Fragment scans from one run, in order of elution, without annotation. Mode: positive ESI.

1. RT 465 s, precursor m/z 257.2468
81.9910 / 0.42; 85.0155 / 0.60
88.1227 / 0.69; 105.0025 / 0.62
113.8533 / 0.35; 125.1039 / 0.56
126.1300 / 0.78; 135.1228 / 0.65
149.0760 / 0.50; 215.1387 / 0.53
220.2155 / 0.46; 227.1508 / 0.60
255.1859 / 1.00

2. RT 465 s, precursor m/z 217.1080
83.2247 / 0.06; 87.2263 / 0.09
97.5253 / 0.10; 116.7834 / 0.05
120.4029 / 0.09; 121.5061 / 0.15
160.0781 / 0.05; 181.5156 / 0.07
212.4614 / 0.13; 217.1060 / 1.00

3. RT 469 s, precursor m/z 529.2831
104.9903 / 0.03; 123.0422 / 0.04
133.0809 / 0.03; 142.9377 / 0.09
142.9795 / 0.03; 207.1601 / 0.04
218.0943 / 0.03; 222.2374 / 0.03
259.2347 / 0.03; 295.1580 / 0.03
296.9798 / 0.04; 301.0891 / 0.03
310.2050 / 0.03; 317.2516 / 0.03
356.4057 / 0.05; 369.4555 / 0.03
401.3304 / 0.04; 449.3975 / 0.03
514.7441 / 0.03; 526.3019 / 0.03
527.3664 / 0.03; 529.2783 / 1.00

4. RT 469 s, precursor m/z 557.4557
130.9018 / 0.04; 301.2113 / 1.00
302.2109 / 0.23; 303.2214 / 0.05
538.4359 / 0.05

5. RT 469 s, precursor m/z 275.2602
103.0700 / 0.23; 105.0800 / 0.25
125.0928 / 0.12; 202.0332 / 0.24
219.0712 / 0.11; 241.1801 / 0.22
255.1461 / 0.19; 256.1740 / 0.16
257.0731 / 0.07; 257.2387 / 1.00
273.0521 / 0.14; 273.1705 / 0.21

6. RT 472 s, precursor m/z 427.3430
135.1159 / 0.04; 166.0862 / 0.05
214.1094 / 0.06; 231.2031 / 0.03
262.2620 / 0.03; 298.9551 / 0.04
311.2994 / 0.04; 317.1983 / 0.05
324.3214 / 0.05; 343.2511 / 0.04
364.9171 / 0.04; 384.3223 / 0.04
390.9955 / 0.04; 393.3484 / 0.04
408.4344 / 0.03; 411.1135 / 0.04
412.2805 / 0.04; 423.7592 / 0.04
425.2230 / 0.04; 425.2881 / 0.12
425.3787 / 0.05; 427.3398 / 1.00

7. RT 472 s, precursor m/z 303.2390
105.0718 / 0.58; 117.0739 / 0.39
162.1344 / 0.31; 169.1033 / 0.27
173.1046 / 0.18; 173.1491 / 0.34
189.1641 / 0.44; 202.8741 / 0.13
212.2439 / 0.24; 213.1611 / 0.24
215.1971 / 0.35; 235.1661 / 0.30
239.1751 / 0.49; 245.0714 / 0.41
257.0315 / 0.24; 267.2002 / 0.26
285.2346 / 0.40; 293.1303 / 0.30
301.0891 / 0.34; 301.1216 / 0.55
301.2112 / 1.00; 303.2351 / 0.62

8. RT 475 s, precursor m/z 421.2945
109.0692 / 0.07; 110.9689 / 0.06
140.8931 / 0.07; 166.0890 / 0.05
187.0434 / 0.05; 188.1556 / 0.09
201.0163 / 0.05; 230.2149 / 0.05
260.0496 / 0.07; 264.9573 / 0.05
321.2132 / 0.05; 341.2045 / 0.07
347.7054 / 0.06; 361.3300 / 0.05
371.1985 / 0.06; 385.2324 / 0.05
397.2307 / 0.06; 401.8214 / 0.05
403.3108 / 0.05; 419.1429 / 0.07
419.2878 / 0.07; 421.2918 / 1.00

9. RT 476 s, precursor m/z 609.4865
77.9564 / 0.04; 234.1753 / 0.04
309.1647 / 0.06; 327.0640 / 0.04
327.2261 / 1.00; 328.2309 / 0.27
329.2232 / 0.07; 340.1422 / 0.05
385.2046 / 0.04; 510.5892 / 0.04
590.5402 / 0.05; 606.3933 / 0.08
606.4709 / 0.04; 607.3900 / 0.05

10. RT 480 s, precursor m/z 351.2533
131.0933 / 0.06; 147.0733 / 0.05
167.0934 / 0.07; 199.1778 / 0.07
265.1581 / 0.06; 269.2344 / 0.04
271.2432 / 0.07; 271.2661 / 0.04
280.1388 / 0.05; 307.3061 / 0.05
308.2034 / 0.04; 309.2070 / 0.04
317.2519 / 0.07; 323.3139 / 0.04
335.7597 / 0.05; 342.9197 / 0.05
348.9571 / 0.04; 349.1728 / 0.05
349.2111 / 0.08; 349.2740 / 1.00

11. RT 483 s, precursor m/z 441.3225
95.0821 / 0.11; 107.9890 / 0.07
133.0971 / 0.13; 171.1205 / 0.19
177.1636 / 0.20; 197.1971 / 0.15
203.1723 / 0.18; 268.7939 / 0.16
285.2654 / 0.13; 330.0154 / 0.17
332.9541 / 0.17; 373.2318 / 0.30
381.3028 / 0.17; 384.3347 / 0.15
400.1158 / 0.18; 407.3378 / 0.09
424.1656 / 0.12; 433.6703 / 0.11
439.2377 / 0.10; 439.3353 / 0.30
439.4045 / 0.08; 441.3240 / 1.00

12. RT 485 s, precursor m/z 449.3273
126.9763 / 0.16; 149.0297 / 0.17
199.0034 / 0.13; 264.1669 / 0.20
273.0880 / 0.17; 301.3410 / 0.16
323.1775 / 0.15; 342.2487 / 0.14
349.2615 / 0.16; 352.2807 / 0.17
353.2975 / 0.13; 367.1178 / 0.13
381.2895 / 0.38; 382.3154 / 0.21
429.0976 / 0.14; 433.2567 / 0.17
437.1994 / 0.14; 446.3730 / 0.14
447.0789 / 0.20; 447.2396 / 0.19
447.3140 / 0.25; 449.3234 / 1.00

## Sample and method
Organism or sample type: Homo sapiens
Instrument: maXis
Preparation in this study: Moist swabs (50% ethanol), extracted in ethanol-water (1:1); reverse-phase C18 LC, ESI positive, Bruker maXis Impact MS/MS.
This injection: method: electrospray ionization (positive), C18 reverse phase, maXis Impact; clinical group: healthy; material: skin swab; extract: ethanol-water (1:1)
Study: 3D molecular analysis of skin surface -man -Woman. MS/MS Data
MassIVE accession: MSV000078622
